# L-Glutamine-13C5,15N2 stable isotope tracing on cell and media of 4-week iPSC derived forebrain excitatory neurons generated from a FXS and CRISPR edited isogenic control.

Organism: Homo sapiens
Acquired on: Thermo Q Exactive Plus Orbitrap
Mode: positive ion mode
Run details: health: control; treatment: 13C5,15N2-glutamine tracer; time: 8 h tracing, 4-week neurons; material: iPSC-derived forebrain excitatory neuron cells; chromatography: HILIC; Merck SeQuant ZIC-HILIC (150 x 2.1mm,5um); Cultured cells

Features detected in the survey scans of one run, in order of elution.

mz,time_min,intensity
350.229,10.27,4.7e4
624.301,10.30,1.2e5
226.937,10.30,6.5e4
186.961,10.30,6.0e4
135.117,10.30,5.3e4
167.107,10.30,5.1e4
129.055,10.30,4.4e4
213.094,10.30,3.6e4
150.058,10.30,3.4e4
186.944,10.32,1.6e5
120.973,10.32,1.3e5
212.091,10.32,9.5e4
163.033,10.32,7.1e4
226.180,10.32,4.3e4
435.195,10.34,3.2e5
144.928,10.34,2.6e5
164.930,10.34,1.5e5
220.925,10.34,7.9e4
197.009,10.34,7.2e4
112.040,10.34,7.0e4
451.169,10.34,6.7e4
168.946,10.34,6.3e4
184.108,10.34,4.3e4
160.116,10.34,4.2e4
201.973,10.37,7.2e4
133.076,10.37,6.4e4
150.027,10.37,5.2e4
280.162,10.37,4.8e4
274.910,10.37,3.9e4
170.129,10.37,3.5e4
142.948,10.39,1.7e5
203.007,10.39,1.2e5
223.955,10.39,7.5e4
202.922,10.39,6.9e4
284.961,10.39,5.2e4
185.165,10.39,4.5e4
83.050,10.39,4.5e4
202.918,10.39,4.1e4
244.098,10.42,1.6e5
175.144,10.42,7.2e4
436.198,10.42,6.7e4
335.181,10.42,6.5e4
136.950,10.42,6.4e4
234.918,10.42,5.7e4
151.035,10.42,5.2e4
183.975,10.42,5.0e4
254.175,10.42,4.1e4
215.139,10.42,4.1e4
87.092,10.44,9.1e5
251.160,10.44,8.8e5
89.108,10.44,2.5e5
122.007,10.44,1.8e5
293.171,10.44,7.2e4
157.989,10.44,5.5e4
398.265,10.44,5.1e4
173.092,10.44,5.0e4
221.075,10.44,4.8e4
203.956,10.44,4.3e4
234.134,10.47,6.1e4
166.123,10.49,6.1e4
132.056,10.49,5.4e4
211.019,10.54,8.0e4
196.941,10.54,7.1e4
215.158,10.54,4.6e4
156.949,10.56,1.7e5
215.973,10.56,1.1e5
174.998,10.56,9.0e4
219.134,10.56,8.3e4
319.133,10.56,8.2e4
255.009,10.56,5.3e4
114.105,10.56,5.3e4
136.112,10.56,4.8e4
281.164,10.56,4.8e4
128.090,10.56,4.2e4
217.007,10.59,2.3e5
134.967,10.59,1.7e5
82.014,10.59,8.8e4
172.922,10.59,6.0e4
214.939,10.59,5.2e4
331.136,10.59,4.7e4
241.180,10.59,4.6e4
268.913,10.59,3.9e4
115.070,10.59,3.3e4
195.025,10.61,1.1e5
178.036,10.61,4.8e4
150.103,10.61,4.4e4
133.101,10.61,4.0e4
263.160,10.63,7.6e4
232.985,10.63,6.5e4
176.092,10.63,4.5e4
309.147,10.66,5.3e4
221.074,10.66,4.1e4
223.945,10.68,7.1e4
159.157,10.68,3.7e4
175.123,10.71,5.4e4
123.081,10.71,4.7e4
175.108,10.71,4.0e4
298.129,10.73,1.2e5
282.118,10.73,1.1e5
269.169,10.73,8.1e4
153.091,10.73,4.9e4
195.138,10.73,4.3e4
135.092,10.73,4.2e4
99.067,10.73,3.8e4
214.091,10.76,8.0e5
113.071,10.76,4.6e5
224.111,10.76,3.6e5
190.107,10.76,1.6e5
164.128,10.76,1.3e5
309.040,10.76,1.2e5
527.083,10.76,1.2e5
428.989,10.76,8.7e4
280.139,10.76,8.2e4
71.069,10.76,6.3e4
258.110,10.76,6.1e4
293.098,10.76,5.7e4
345.087,10.76,5.5e4
228.123,10.76,5.4e4
280.119,10.76,5.3e4
709.514,10.76,5.1e4
135.067,10.76,4.9e4
126.078,10.76,4.9e4
250.092,10.76,4.7e4
121.084,10.76,4.5e4
120.102,10.76,4.3e4
398.232,10.76,4.2e4
184.108,10.76,3.8e4
164.107,10.76,3.7e4
223.119,10.78,8.4e5
142.939,10.78,5.0e5
189.090,10.78,1.4e5
294.155,10.78,1.3e5
212.106,10.78,1.3e5
177.090,10.78,8.4e4
292.942,10.78,7.1e4
84.056,10.78,6.4e4
358.233,10.78,5.3e4
264.108,10.78,5.1e4
132.056,10.78,4.0e4
163.087,10.78,3.8e4
405.913,10.80,9.9e4
549.066,10.80,9.6e4
158.913,10.80,9.3e4
218.975,10.80,7.8e4
179.093,10.80,6.5e4
220.916,10.80,6.4e4
246.021,10.80,4.5e4
127.062,10.80,3.5e4
262.888,10.83,3.9e5
183.965,10.83,2.6e5
335.145,10.83,2.5e5
166.015,10.83,2.3e5
244.024,10.83,2.3e5
285.964,10.83,2.1e5
202.997,10.83,2.1e5
276.964,10.83,9.8e4
401.869,10.83,9.1e4
213.094,10.83,8.8e4
322.946,10.83,7.7e4
179.118,10.83,5.2e4
398.265,10.83,4.6e4
391.958,10.83,4.2e4
429.115,10.85,1.1e5
278.862,10.85,1.0e5
260.001,10.85,1.0e5
212.087,10.85,9.8e4
127.050,10.85,6.9e4
290.123,10.85,6.9e4
89.060,10.85,6.0e4
130.050,10.85,5.7e4
212.082,10.85,5.5e4
301.937,10.85,5.4e4
185.184,10.85,5.2e4
178.098,10.85,5.0e4
197.092,10.85,4.0e4
316.140,10.88,9.3e5
284.197,10.88,3.0e5
428.276,10.88,2.4e5
150.055,10.88,2.2e5
140.038,10.88,1.6e5
388.181,10.88,1.3e5
212.085,10.88,1.2e5
257.153,10.88,9.8e4
433.203,10.88,9.0e4
246.134,10.88,8.5e4
262.129,10.88,8.3e4
383.217,10.88,5.8e4
159.100,10.88,5.3e4
276.144,10.88,5.1e4
151.035,10.88,4.0e4
353.155,10.90,2.5e5
280.169,10.90,2.4e5
270.148,10.90,7.1e4
313.176,10.90,6.5e4
309.183,10.90,6.3e4
290.269,10.90,5.7e4
150.103,10.90,5.6e4
309.227,10.90,5.2e4
87.045,10.90,4.3e4
164.921,10.92,3.6e5
224.979,10.92,2.2e5
223.945,10.92,1.2e5
451.096,10.92,1.1e5
204.913,10.92,8.0e4
180.894,10.92,7.3e4
240.957,10.92,7.0e4
110.097,10.92,3.4e4
225.123,10.95,9.2e4
292.158,10.95,8.3e4
530.274,10.95,7.4e4
164.107,10.95,4.0e4
273.144,10.97,2.5e5
520.253,10.97,1.7e5
415.218,10.97,6.6e4
175.098,10.97,5.5e4
111.044,10.97,5.0e4
117.091,10.97,3.6e4
263.085,11.00,8.5e4
285.080,11.00,6.0e4
286.958,11.00,5.1e4
353.129,11.02,2.7e5
347.121,11.02,2.3e5
161.129,11.02,5.4e4
200.165,11.02,4.4e4
429.150,11.05,8.3e4
200.128,11.05,5.6e4
369.103,11.05,5.3e4
178.059,11.07,1.7e5
260.072,11.07,9.5e4
335.181,11.07,9.0e4
393.109,11.07,4.9e4
84.064,11.07,4.5e4
200.237,11.07,3.9e4
250.051,11.09,3.7e5
156.991,11.09,9.3e4
232.118,11.09,8.5e4
249.144,11.09,5.7e4
183.975,11.09,4.7e4
113.060,11.09,4.2e4
265.139,11.09,4.2e4
365.105,11.12,2.2e5
174.113,11.12,1.3e5
213.094,11.12,5.4e4
177.123,11.12,5.3e4
398.232,11.12,3.9e4
180.113,11.12,3.7e4
271.143,11.14,8.1e4
201.973,11.14,7.0e4
184.133,11.14,5.6e4
142.098,11.14,4.3e4
110.097,11.14,4.2e4
142.142,11.14,3.4e4
600.283,11.17,6.8e4
281.164,11.17,6.4e4
235.080,11.17,5.8e4
284.961,11.19,4.6e4
159.100,11.19,4.3e4
203.007,11.21,1.2e5
220.925,11.21,9.0e4
78.956,11.21,5.1e4
133.076,11.21,4.6e4
212.033,11.21,4.1e4
235.180,11.21,4.1e4
162.929,11.24,5.9e4
222.921,11.24,5.5e4
150.103,11.24,5.4e4
221.023,11.24,4.1e4
189.160,11.26,9.6e4
195.974,11.26,7.7e4
140.021,11.26,4.0e4
153.102,11.29,9.9e4
135.117,11.29,4.0e4
192.138,11.29,3.9e4
176.069,11.29,3.6e4
73.077,11.31,4.7e5
155.154,11.31,3.6e5
101.108,11.31,2.1e5
168.069,11.31,1.8e5
143.118,11.31,1.5e5
117.066,11.31,1.2e5
176.122,11.31,9.7e4
102.067,11.31,9.1e4
117.139,11.31,8.9e4
228.171,11.31,8.0e4
158.093,11.31,6.2e4
120.102,11.31,6.2e4
126.078,11.31,6.0e4
274.910,11.31,5.9e4
126.103,11.31,5.8e4
292.908,11.31,5.2e4
272.185,11.31,4.9e4
71.069,11.31,4.8e4
185.129,11.31,4.8e4
226.180,11.31,4.7e4
133.101,11.31,4.5e4
144.077,11.31,4.1e4
313.016,11.34,4.8e4
270.148,11.34,4.5e4
176.092,11.36,4.7e4
311.269,11.36,4.5e4
212.165,11.36,4.3e4
133.086,11.36,4.0e4
122.060,11.38,4.4e4
151.035,11.38,4.4e4
144.982,11.41,6.8e5
582.272,11.41,7.8e4
199.108,11.41,7.8e4
290.269,11.41,5.5e4
200.237,11.41,5.0e4
358.234,11.41,4.5e4
150.077,11.41,3.9e4
234.149,11.41,3.9e4
105.034,11.41,3.6e4
188.129,11.43,6.6e4
150.027,11.43,5.0e4
147.055,11.43,4.5e4
153.091,11.43,4.4e4
175.123,11.43,4.1e4
254.175,11.48,6.4e4
192.102,11.48,4.7e4
223.192,11.48,3.7e4
182.024,11.48,3.7e4
323.181,11.51,1.0e5
94.046,11.51,8.2e4
78.956,11.51,5.9e4
158.986,11.51,4.2e4
129.055,11.53,6.1e4
221.074,11.53,5.1e4
206.067,11.53,5.0e4
133.097,11.55,9.1e5
164.930,11.55,1.7e5
142.948,11.55,1.7e5
197.009,11.55,8.7e4
84.064,11.55,5.2e4
297.242,11.55,4.5e4
266.079,11.55,3.8e4
178.036,11.58,5.5e4
177.061,11.58,4.6e4
124.004,11.60,3.6e4
74.061,11.63,8.9e5
165.102,11.63,6.7e4
105.103,11.63,5.6e4
195.113,11.63,4.4e4
235.180,11.63,4.3e4
225.196,11.63,3.9e4
150.066,11.63,3.8e4
99.067,11.63,3.7e4
191.139,11.65,6.3e5
70.066,11.65,5.7e5
293.171,11.65,1.3e5
157.170,11.65,1.2e5
275.160,11.65,5.3e4
292.908,11.65,5.2e4
117.091,11.65,5.1e4
238.180,11.65,4.9e4
105.034,11.65,4.7e4
374.903,11.65,4.7e4
144.982,11.67,6.7e5
74.095,11.67,9.5e4
113.060,11.67,6.0e4
226.180,11.67,5.5e4
96.958,11.67,5.1e4
159.100,11.67,5.0e4
99.100,11.67,4.8e4
195.088,11.67,4.6e4
200.201,11.67,4.2e4
164.128,11.67,3.6e4
173.129,11.70,2.0e5
194.154,11.70,4.5e4
223.955,11.72,8.0e4
174.149,11.72,4.5e4
183.975,11.72,4.2e4
122.007,11.75,2.2e5
219.134,11.75,1.6e5
189.135,11.75,1.1e5
162.929,11.75,5.8e4
188.942,11.75,5.2e4
261.144,11.75,4.5e4
354.195,11.77,4.4e4
142.098,11.77,4.2e4
279.101,11.77,4.1e4
209.154,11.77,3.8e4
132.056,11.77,3.8e4
137.984,11.80,1.2e5
265.176,11.80,6.3e4
164.107,11.80,4.4e4
184.108,11.80,3.6e4
144.982,11.82,6.6e5
94.046,11.82,6.1e4
158.093,11.82,5.9e4
145.934,11.82,5.2e4
153.077,11.82,5.2e4
161.129,11.82,4.9e4
173.092,11.82,4.8e4
212.128,11.82,4.2e4
139.018,11.84,7.1e5
234.918,11.84,1.2e5
278.248,11.84,1.2e5
135.117,11.84,5.6e4
178.098,11.84,4.4e4
